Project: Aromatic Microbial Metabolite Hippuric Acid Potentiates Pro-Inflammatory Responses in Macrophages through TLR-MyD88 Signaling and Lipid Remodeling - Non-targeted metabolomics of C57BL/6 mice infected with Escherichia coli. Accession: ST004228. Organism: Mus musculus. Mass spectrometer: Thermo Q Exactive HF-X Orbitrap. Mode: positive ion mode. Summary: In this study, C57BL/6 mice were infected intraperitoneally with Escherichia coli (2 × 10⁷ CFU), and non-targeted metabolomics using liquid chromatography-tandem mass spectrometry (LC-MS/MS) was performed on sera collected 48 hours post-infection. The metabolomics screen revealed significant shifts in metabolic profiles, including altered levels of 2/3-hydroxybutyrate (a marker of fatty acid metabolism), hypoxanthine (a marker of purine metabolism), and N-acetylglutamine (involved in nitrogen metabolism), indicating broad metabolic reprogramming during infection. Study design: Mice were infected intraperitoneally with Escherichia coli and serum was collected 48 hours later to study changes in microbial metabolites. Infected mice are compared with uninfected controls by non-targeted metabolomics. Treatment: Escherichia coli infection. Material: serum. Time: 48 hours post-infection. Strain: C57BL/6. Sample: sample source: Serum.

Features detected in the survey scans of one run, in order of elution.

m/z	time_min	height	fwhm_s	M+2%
208.0722	4.96	3.2e5	18	-
122.0756	4.98	5.4e6	26	-
62.0369	4.98	4.8e6	24	-
112.0508	4.98	2.4e6	12	-
217.1051	4.98	2.3e6	19	-
325.1544	4.98	4.9e5	31	-
103.0698	4.99	7.0e5	24	-
437.1707	4.99	3.8e5	11	-
226.0826	5.01	5.0e6	24	-
339.1415	5.01	9.6e5	24	-
127.0393	5.03	3.2e5	26	-
176.1137	5.05	7.7e5	4	-
61.0438	5.09	2.1e6	7	-
61.0361	5.11	1.6e6	11	-
121.0840	5.14	7.5e5	8	-
62.0433	5.16	3.9e6	4	-
121.0837	5.16	1.0e6	4	-
61.0438	5.18	1.2e6	13	-
173.0789	5.18	6.3e5	12	-
114.0917	5.20	5.7e6	8	-
196.1265	5.20	6.7e5	89	-
103.0545	5.24	3.4e6	7	-
194.0850	5.24	2.3e6	25	-
76.0759	5.28	7.0e6	11	-
168.1235	5.28	6.5e6	9	-
129.1050	5.28	5.0e6	6	-
301.1400	5.28	3.6e5	20	-
123.0556	5.28	3.0e5	13	-
144.1023	5.29	4.6e6	13	-
122.0814	5.29	9.2e5	15	-
73.0650	5.29	8.6e5	128	-
114.0917	5.31	6.4e6	7	-
88.0760	5.31	4.3e6	10	-
198.0825	5.31	3.3e5	26	-
520.3409	5.31	3.0e5	4	-
168.1235	5.33	6.6e6	9	-
131.0495	5.33	1.5e6	8	-
120.0829	5.33	1.3e6	6	-
137.0812	5.33	4.5e5	30	-
292.0967	5.33	4.3e5	20	-
107.0706	5.33	4.0e5	49	-
144.1023	5.35	5.1e6	29	-
141.1139	5.35	5.1e6	18	-
86.1358	5.35	2.1e6	26	-
91.0545	5.35	1.9e6	18	-
233.1137	5.35	1.5e6	63	-
61.0360	5.35	1.1e6	9	-
115.0870	5.35	6.7e5	87	-
377.1747	5.35	4.3e5	20	-
120.0776	5.35	4.1e5	6	-
166.0935	5.35	3.8e5	21	-
85.1262	5.35	3.6e5	16	-
173.1653	5.35	3.4e5	41	-
166.0981	5.35	3.0e5	20	-
114.0917	5.37	6.3e6	18	-
194.0851	5.37	3.4e6	8	-
153.0663	5.37	1.5e6	19	-
173.0813	5.37	6.9e5	60	-
117.0913	5.37	3.4e5	34	-
203.0820	5.37	3.0e5	28	-
76.0759	5.39	5.8e6	10	-
149.0602	5.39	1.5e6	27	-
168.0931	5.39	7.7e5	21	-
120.0783	5.39	5.1e5	13	-
166.0690	5.39	4.9e5	8	-
212.0727	5.39	3.2e5	8	-
175.1106	5.41	1.9e6	24	-
149.1176	5.41	1.1e6	104	-
144.0812	5.41	1.0e6	25	-
84.1262	5.41	8.8e5	24	-
66.1156	5.41	7.7e5	22	-
169.2575	5.41	6.6e5	17	-
166.1032	5.41	5.8e5	6	-
166.0806	5.41	4.6e5	25	-
298.1151	5.41	3.8e5	19	-
195.1232	5.43	6.8e6	13	-
118.0655	5.43	1.7e6	21	-
61.0436	5.43	1.0e6	4	-
76.0759	5.44	6.3e6	8	-
110.0716	5.44	2.5e6	42	-
107.0495	5.44	2.0e6	26	-
131.0495	5.44	1.9e6	9	-
85.1338	5.44	9.1e5	20	-
61.0371	5.44	6.7e5	11	-
338.1464	5.44	3.8e5	19	-
122.0603	5.44	2.9e5	28	-
88.0760	5.46	3.9e6	6	-
91.0545	5.46	1.9e6	10	-
85.1339	5.46	1.0e6	10	-
404.2186	5.46	6.8e5	21	-
85.1343	5.46	5.9e5	11	-
86.1295	5.46	4.1e5	17	-
93.0702	5.46	4.0e5	27	-
199.0848	5.46	3.6e5	39	-
207.1133	5.46	3.6e5	19	-
121.0843	5.48	6.7e6	11	-
59.0607	5.48	1.3e6	31	-
355.1697	5.48	1.0e6	20	-
68.1297	5.48	9.9e5	28	-
221.0926	5.48	7.6e5	27	-
302.1464	5.48	5.8e5	21	-
276.1811	5.48	4.6e5	28	-
64.0161	5.48	3.2e5	16	-
214.0998	5.48	3.1e5	19	-
84.0447	5.50	4.8e6	18	-
166.0832	5.50	1.7e6	20	-
111.0815	5.50	8.8e5	21	-
167.0839	5.50	6.9e5	20	-
152.0822	5.50	4.1e5	17	-
220.1827	5.50	2.8e5	24	-
128.1016	5.52	6.8e5	21	-
166.0690	5.52	5.2e5	9	-
106.0866	5.52	4.0e5	18	-
219.0981	5.52	3.8e5	32	-
166.0945	5.52	2.8e5	18	-
354.1664	5.54	6.8e6	21	-
186.1130	5.54	1.1e6	20	-
496.3407	5.54	7.1e5	6	-
105.0702	5.54	3.5e5	25	-
520.3408	5.54	3.4e5	8	-
168.1234	5.56	6.7e6	14	-
61.0437	5.56	1.0e6	6	-
364.1936	5.56	9.7e5	24	-
156.0772	5.56	9.0e5	31	-
227.0433	5.56	7.5e5	38	-
166.0919	5.56	7.2e5	25	-
141.1138	5.58	6.0e6	14	-
88.0759	5.58	4.1e6	19	-
166.1441	5.58	5.9e5	45	-
166.0753	5.58	3.4e5	18	-
120.0844	5.61	4.0e5	14	-
128.0709	5.61	3.6e5	19	-
359.1931	5.61	3.6e5	32	-
212.0727	5.65	9.0e5	34	-
255.0955	5.65	4.0e5	36	-
62.0370	5.67	1.4e6	18	-
122.0693	5.67	1.2e6	17	-
111.0814	5.67	3.1e5	11	-
98.0967	5.67	3.0e5	24	-
212.1031	5.67	2.9e5	19	-
324.0613	5.69	5.1e5	30	-
121.0843	5.71	2.1e6	10	-
218.1109	5.71	3.2e5	47	-
61.0433	5.73	7.3e5	8	-
148.0608	5.73	4.4e5	32	-
84.0810	5.73	3.5e5	19	-
276.1017	5.74	3.4e6	25	-
130.0866	5.74	2.9e6	21	-
194.0850	5.74	2.1e6	7	-
399.1492	5.74	1.4e6	27	-
133.0862	5.74	6.4e5	57	-
172.0972	5.76	1.8e6	27	-
121.0701	5.76	6.3e5	10	-
155.1295	5.76	3.4e5	7	-
114.0917	5.78	6.6e6	7	-
61.0442	5.80	7.9e5	7	-
262.1652	5.82	1.6e6	19	-
121.0748	5.82	4.4e5	8	-
85.0763	5.82	3.1e5	16	-
86.0966	5.84	5.7e6	6	-
241.1551	5.84	2.7e6	98	-
220.1183	5.84	4.9e5	13	-
95.0858	5.84	3.4e5	10	-
158.0816	5.84	2.8e5	10	-
84.0446	5.86	6.3e6	25	-
292.1506	5.86	4.6e6	31	-
88.0759	5.86	3.1e6	26	-
445.1653	5.86	3.6e5	5	-
75.0555	5.86	3.4e5	9	-
155.0706	5.86	2.8e5	26	-
114.0917	5.88	6.3e6	16	-
496.3408	5.88	1.7e6	8	-
520.3406	5.88	1.0e6	8	-
174.1129	5.88	8.5e5	21	-
423.1834	5.88	7.8e5	24	-
61.0437	5.88	7.0e5	6	-
111.0556	5.88	5.7e5	12	-
251.0472	5.88	4.3e5	23	-
163.1332	5.89	1.0e6	28	-
118.4605	5.89	8.6e5	26	-
61.0413	5.89	8.5e5	8	-
203.1032	5.89	5.0e5	26	-
257.1501	5.89	3.1e5	11	-
85.0287	5.91	4.6e6	8	-
117.7143	5.91	7.6e5	21	-
180.1598	5.91	3.8e5	47	-
74.0602	5.91	3.2e5	24	-
191.0916	5.93	7.8e5	22	-
101.0712	5.93	4.7e5	8	-
310.1764	5.93	4.5e5	20	-
292.1328	5.93	3.0e5	24	-
114.0553	5.95	7.1e5	37	-
118.0710	5.95	5.4e5	9	-
126.0552	5.95	4.4e5	9	-
236.1133	5.95	3.9e5	16	-
118.0788	5.97	2.4e6	11	-
419.3161	5.97	9.3e5	18	-
118.1011	5.97	7.8e5	17	-
190.0845	5.97	6.6e5	20	-
102.0916	5.97	5.8e5	21	-
118.0692	5.97	4.3e5	24	-
101.0600	5.97	3.8e5	9	-
172.0608	5.99	6.9e6	20	-
204.1177	5.99	4.2e6	17	-
118.0939	5.99	2.5e6	7	-
83.0606	5.99	1.6e6	52	-
59.0731	5.99	8.4e5	15	-
118.1057	5.99	7.2e5	13	-
119.0836	6.01	5.8e6	13	-
171.0768	6.01	2.6e6	25	-
132.0984	6.01	2.0e6	15	-
102.0553	6.01	1.0e6	16	-
204.1411	6.01	6.9e5	16	-
142.1172	6.01	5.1e5	35	-
207.1311	6.01	4.8e5	24	-
202.2115	6.03	1.4e6	13	-
204.1000	6.03	1.3e6	9	-
145.0499	6.03	1.2e6	21	-
218.1133	6.03	7.9e5	15	-
143.0819	6.03	7.6e5	19	-
189.0926	6.03	5.7e5	18	-
59.0725	6.03	4.8e5	16	-
330.1703	6.03	4.2e5	47	-
204.9741	6.03	3.4e5	9	-
51.0301	6.04	5.0e6	20	-
235.1656	6.04	4.2e6	11	-
496.3405	6.04	1.6e6	4	-
204.1144	6.04	8.8e5	27	-
204.1458	6.04	6.6e5	26	-
327.1993	6.04	6.5e5	11	-
175.1105	6.04	5.5e5	10	-
321.2023	6.06	8.7e5	11	-
118.0712	6.06	7.7e5	16	-
51.2813	6.06	5.2e5	21	-
186.1130	6.06	3.7e5	8	-
51.0305	6.08	4.3e6	20	-
132.0988	6.08	4.0e6	6	-
452.7379	6.08	8.0e5	19	-
58.0653	6.10	2.4e6	22	-
51.2810	6.10	5.4e5	21	-
370.2341	6.12	2.0e6	38	-
263.1970	6.12	1.1e6	16	-
204.1066	6.12	9.3e5	15	-
204.1395	6.12	8.1e5	17	-
58.0646	6.12	7.8e5	24	-
326.3785	6.12	6.5e5	39	-
327.0085	6.12	6.1e5	44	-
85.0763	6.12	4.4e5	21	-
173.1288	6.14	1.9e6	29	-
289.1510	6.14	1.5e6	22	-
310.1766	6.14	5.7e5	22	-
180.1598	6.14	4.2e5	13	-
226.0826	6.14	3.3e5	29	-
85.0287	6.16	5.4e6	4	-
118.0901	6.16	4.3e6	13	-
212.1003	6.16	7.5e5	9	-
148.0801	6.16	3.0e5	24	-
311.1330	6.17	1.0e6	19	-
132.1111	6.17	6.8e5	21	-
205.0821	6.17	5.5e5	11	-
111.0809	6.17	4.1e5	6	-
204.9740	6.17	3.5e5	6	-
314.1471	6.19	8.2e5	90	-
313.1762	6.19	7.8e5	52	-
101.0712	6.19	4.7e5	12	-
153.0661	6.19	4.4e5	10	-
147.0806	6.19	4.3e5	10	-
550.4103	6.19	3.8e5	11	-
114.0917	6.21	6.2e6	9	-
413.1421	6.21	4.4e5	12	-
257.1501	6.21	3.2e5	10	-
126.0665	6.21	3.1e5	25	-
199.1697	6.23	6.3e5	165	-
329.0056	6.23	5.6e5	65	-
278.1714	6.23	4.5e5	25	-
226.1078	6.23	4.0e5	41	-
651.8627	6.23	3.7e5	18	-
142.0866	6.23	3.4e5	18	-
130.0866	6.25	5.2e6	24	-
162.0764	6.25	1.5e6	18	-
120.0658	6.25	9.6e5	52	-
148.0608	6.25	5.4e5	16	-
75.0555	6.25	4.1e5	24	-
332.1474	6.25	4.0e5	12	-
336.1769	6.25	4.0e5	11	-
141.1138	6.27	6.4e6	45	-
147.0767	6.27	4.5e6	39	-
129.0662	6.27	4.4e6	40	-
203.1224	6.27	6.2e5	16	-
167.1070	6.27	3.9e5	11	-
186.1129	6.27	3.7e5	21	-
286.1055	6.27	3.6e5	12	-
82.0653	6.27	3.6e5	29	-
58.0654	6.29	6.6e5	23	-
84.0810	6.29	6.5e5	23	-
242.1584	6.29	5.2e5	72	-
125.1076	6.29	3.5e5	7	-
132.1107	6.31	7.9e5	20	-
166.1442	6.31	7.1e5	10	-
133.1080	6.31	5.8e5	8	-
87.0937	6.31	4.7e5	27	-
202.1191	6.32	6.8e6	17	-
190.0503	6.32	6.1e5	70	-
210.0798	6.32	4.9e5	42	-
262.0684	6.32	3.3e5	26	-
173.0642	6.32	3.1e5	8	-
280.2639	6.32	2.9e5	47	-
218.1391	6.34	2.9e6	16	-
196.0808	6.34	7.8e5	66	-
146.9807	6.34	4.9e5	31	-
205.0864	6.34	3.1e5	39	-
652.3636	6.34	3.1e5	10	-
130.0696	6.34	3.0e5	14	-
83.0606	6.36	1.4e6	55	-
351.2012	6.36	6.1e5	9	-
383.2181	6.36	3.5e5	19	-
141.1138	6.38	6.4e6	9	-
199.0639	6.38	4.7e6	16	6
132.1051	6.38	4.6e6	15	-
212.0992	6.38	2.6e6	10	-
306.1663	6.38	1.3e6	18	-
139.1218	6.38	7.9e5	10	-
275.1241	6.38	7.1e5	12	-
399.2511	6.38	3.9e5	33	-
330.1917	6.38	3.6e5	16	-
161.0965	6.38	3.4e5	23	-
420.3195	6.38	3.3e5	105	-
209.0925	6.40	6.9e6	6	-
343.1901	6.40	1.9e6	34	-
89.0600	6.40	9.8e5	76	-
520.3405	6.40	6.0e5	9	-
676.2101	6.40	3.5e5	37	-
118.0891	6.42	1.7e6	10	-
144.9825	6.42	1.1e6	26	-
118.0895	6.42	9.4e5	18	-
115.0757	6.42	6.1e5	32	-
86.0986	6.42	5.3e5	18	-
239.1064	6.42	4.1e5	53	-
330.1584	6.42	3.5e5	7	-
147.0556	6.42	3.0e5	33	-
748.2750	6.42	3.0e5	15	-
138.1160	6.44	1.5e6	30	-
192.0659	6.44	1.3e6	16	-
146.0604	6.44	6.1e5	12	-
120.0447	6.44	3.3e5	20	-
212.0777	6.44	3.2e5	33	-
445.1207	6.44	3.2e5	53	-
365.2076	6.44	3.1e5	16	-
80.0497	6.46	1.0e6	23	-
91.1071	6.46	4.0e5	23	-
228.1235	6.46	4.0e5	17	-
131.6620	6.46	3.6e5	14	-
169.1268	6.46	3.4e5	25	-
132.1055	6.47	3.0e6	15	-
69.0701	6.47	1.9e6	16	-
204.0872	6.47	1.1e6	8	-
213.1238	6.47	7.3e5	30	-
280.1628	6.47	6.8e5	93	-
221.0925	6.47	5.6e5	17	-
94.0654	6.49	9.4e5	17	-
201.0874	6.49	9.2e5	35	-
111.0556	6.49	6.3e5	59	-
212.1200	6.49	5.3e5	44	-
62.0370	6.49	5.3e5	28	-
747.2722	6.49	5.0e5	20	-
369.0093	6.49	3.8e5	14	-
296.1708	6.49	3.4e5	8	-
218.1140	6.51	1.7e6	24	-
172.1165	6.51	1.3e6	114	-
137.0811	6.51	5.0e5	11	-
133.0862	6.51	4.9e5	51	-
62.0364	6.51	4.1e5	18	-
141.1138	6.53	6.1e6	6	-
118.0846	6.53	8.6e5	8	-
136.0760	6.53	8.2e5	17	-
159.0768	6.53	6.4e5	27	-
231.0746	6.53	3.7e5	15	-
353.1923	6.53	3.0e5	17	-
157.0612	6.55	3.0e6	38	-
617.1811	6.55	1.6e6	60	-
318.1915	6.55	1.3e6	10	-
182.1028	6.55	1.1e6	14	-
100.0508	6.55	7.9e5	11	-
276.1962	6.55	7.2e5	80	-
193.1340	6.55	6.3e5	72	-
250.0514	6.55	5.5e5	36	-
400.2449	6.55	3.2e5	23	-
129.1043	6.55	2.9e5	14	-
140.1437	6.57	5.6e5	20	-
176.1286	6.57	4.4e5	15	-
286.0766	6.57	3.8e5	11	-
283.1756	6.57	3.6e5	44	-
614.1822	6.57	3.5e5	41	-
260.1246	6.57	3.3e5	16	-
195.0884	6.59	1.2e6	133	-
141.0914	6.59	3.5e5	95	-
332.1860	6.59	3.3e5	37	-
139.0506	6.61	4.9e6	11	-
212.1127	6.61	3.1e5	32	-
174.1242	6.63	4.8e5	17	-
